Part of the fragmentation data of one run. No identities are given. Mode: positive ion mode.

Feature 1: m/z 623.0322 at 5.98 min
mz,intensity
331.944,10
393.964,17
413.970,11
455.982,16
475.990,14
477.986,33
540.004,88
541.006,12
558.014,27
623.032,100

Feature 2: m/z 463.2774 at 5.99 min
mz,intensity
86.067,3
133.078,2
187.093,3
317.197,2
323.149,2
337.203,3
353.222,6
461.262,6
461.336,2
463.277,100

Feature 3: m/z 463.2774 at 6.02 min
mz,intensity
317.199,1
317.235,2
327.258,1
337.193,1
345.267,1
349.172,2
363.189,2
447.280,3
461.268,1
463.277,100

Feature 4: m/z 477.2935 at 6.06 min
mz,intensity
105.040,2
147.020,6
227.014,2
245.029,2
337.168,5
337.262,5
338.268,2
461.198,4
475.278,10
477.293,100

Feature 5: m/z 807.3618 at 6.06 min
mz,intensity
135.018,26
146.959,18
184.054,32
247.080,80
359.136,100
360.143,18
453.328,18
471.196,43
583.250,23
807.359,38

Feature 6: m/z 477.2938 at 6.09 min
mz,intensity
86.069,3
124.914,4
147.023,8
189.036,4
337.267,13
338.260,4
365.093,5
461.196,5
475.278,27
477.294,100

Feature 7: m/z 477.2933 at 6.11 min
mz,intensity
124.914,4
147.023,4
306.273,3
337.260,6
363.082,6
365.098,5
461.199,4
475.278,12
475.325,3
477.293,100

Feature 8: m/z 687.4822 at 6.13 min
mz,intensity
123.096,2
301.198,2
319.215,2
335.209,12
336.212,2
375.239,2
391.237,12
477.293,2
685.477,3
687.482,100

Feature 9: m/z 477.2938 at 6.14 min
mz,intensity
142.924,4
147.022,11
177.034,5
184.962,4
337.263,14
363.079,4
363.173,4
461.197,8
475.284,7
477.292,100

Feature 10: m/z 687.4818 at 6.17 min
mz,intensity
319.214,2
335.210,13
336.214,4
375.243,2
391.240,10
392.240,2
573.375,1
684.440,2
685.466,13
687.482,100

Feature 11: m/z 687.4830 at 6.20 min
mz,intensity
317.199,2
335.209,12
336.214,3
373.231,2
375.245,3
391.239,9
392.241,2
573.373,1
685.467,37
687.481,100

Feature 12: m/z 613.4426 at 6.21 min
mz,intensity
299.186,16
301.200,25
317.198,100
318.200,22
319.214,65
320.218,16
335.210,27
595.436,10
596.434,7
613.444,69

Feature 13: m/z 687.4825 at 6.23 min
mz,intensity
317.199,8
335.209,12
336.214,3
373.228,7
391.239,8
392.243,2
685.466,100
687.480,32

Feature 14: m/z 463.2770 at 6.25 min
mz,intensity
131.022,1
355.216,37
356.218,9
357.223,1
373.224,1
463.277,100

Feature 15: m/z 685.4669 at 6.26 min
mz,intensity
317.199,6
318.205,3
335.212,4
373.225,2
375.246,2
391.232,9
575.508,2
622.027,5
683.436,4
685.466,100

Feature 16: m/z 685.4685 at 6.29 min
mz,intensity
317.198,5
333.197,2
335.208,9
373.228,7
375.235,2
391.239,4
392.240,2
622.034,4
683.441,4
685.465,100

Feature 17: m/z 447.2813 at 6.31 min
mz,intensity
86.067,3
121.004,5
175.016,2
335.208,8
336.214,2
337.061,4
339.076,5
407.072,2
445.325,14
447.281,100

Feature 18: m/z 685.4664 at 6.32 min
mz,intensity
317.199,4
333.197,8
335.209,7
337.262,4
353.218,5
371.209,5
409.257,4
447.286,4
683.448,16
685.465,100

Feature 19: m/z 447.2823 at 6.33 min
mz,intensity
86.072,3
162.116,3
174.005,3
335.208,9
336.212,3
337.065,5
339.081,5
365.054,4
445.321,15
447.282,100

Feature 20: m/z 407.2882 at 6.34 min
mz,intensity
105.042,11
131.025,79
167.064,8
181.081,14
188.088,100
189.091,9
193.081,12
202.105,10
207.102,9
407.287,9

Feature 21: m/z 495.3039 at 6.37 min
mz,intensity
184.963,1
337.271,1
355.216,30
356.221,6
406.392,3
407.402,2
477.480,1
493.227,1
493.313,2
495.304,100

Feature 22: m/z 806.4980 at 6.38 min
mz,intensity
120.942,9
146.958,7
184.055,15
207.980,100
263.222,6
599.505,12
600.507,9
621.490,11
622.488,9
806.496,16

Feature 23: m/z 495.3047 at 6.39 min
mz,intensity
147.023,10
355.215,57
356.212,10
406.398,13
407.402,12
477.484,5
478.483,5
493.224,5
493.330,4
495.302,100

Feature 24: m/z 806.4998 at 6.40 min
mz,intensity
120.941,11
184.054,10
207.981,100
208.986,6
445.261,5
599.503,19
621.488,14
622.491,6
623.493,5
806.496,21

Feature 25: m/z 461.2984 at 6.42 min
mz,intensity
149.109,3
181.079,3
195.103,3
207.097,3
277.177,3
338.264,3
353.060,3
459.284,5
459.329,2
461.297,100

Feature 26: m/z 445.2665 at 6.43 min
mz,intensity
86.067,10
121.002,7
177.035,4
184.870,6
195.079,5
337.058,9
339.079,11
365.052,5
443.332,8
445.265,100

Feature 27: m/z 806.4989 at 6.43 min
mz,intensity
120.941,11
184.054,11
207.980,100
439.214,4
461.299,5
599.501,16
600.503,6
621.486,12
622.488,4
806.498,15

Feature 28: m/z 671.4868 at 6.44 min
mz,intensity
109.074,1
301.204,2
319.214,10
320.218,1
335.247,3
375.243,7
376.247,2
447.281,1
575.501,3
671.487,100

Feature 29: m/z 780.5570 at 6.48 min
mz,intensity
184.054,100
185.057,6
207.982,2
263.223,6
337.266,4
350.262,3
599.503,42
600.505,12
780.556,8

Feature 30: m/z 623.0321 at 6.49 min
mz,intensity
331.944,11
393.964,20
413.970,17
415.964,12
455.984,17
475.988,20
477.985,41
540.004,98
558.014,32
623.031,100

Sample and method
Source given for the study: Several mushrooms species
Mass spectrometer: impact HD
Study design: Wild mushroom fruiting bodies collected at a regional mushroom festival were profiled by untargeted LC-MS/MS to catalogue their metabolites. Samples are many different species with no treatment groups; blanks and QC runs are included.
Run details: material: mushroom fruiting body tissue; extract: methanol; setting: wild collected, mushroom festival, rural
Study: Mount Pisgah Mushrooms 2019 Samples
MassIVE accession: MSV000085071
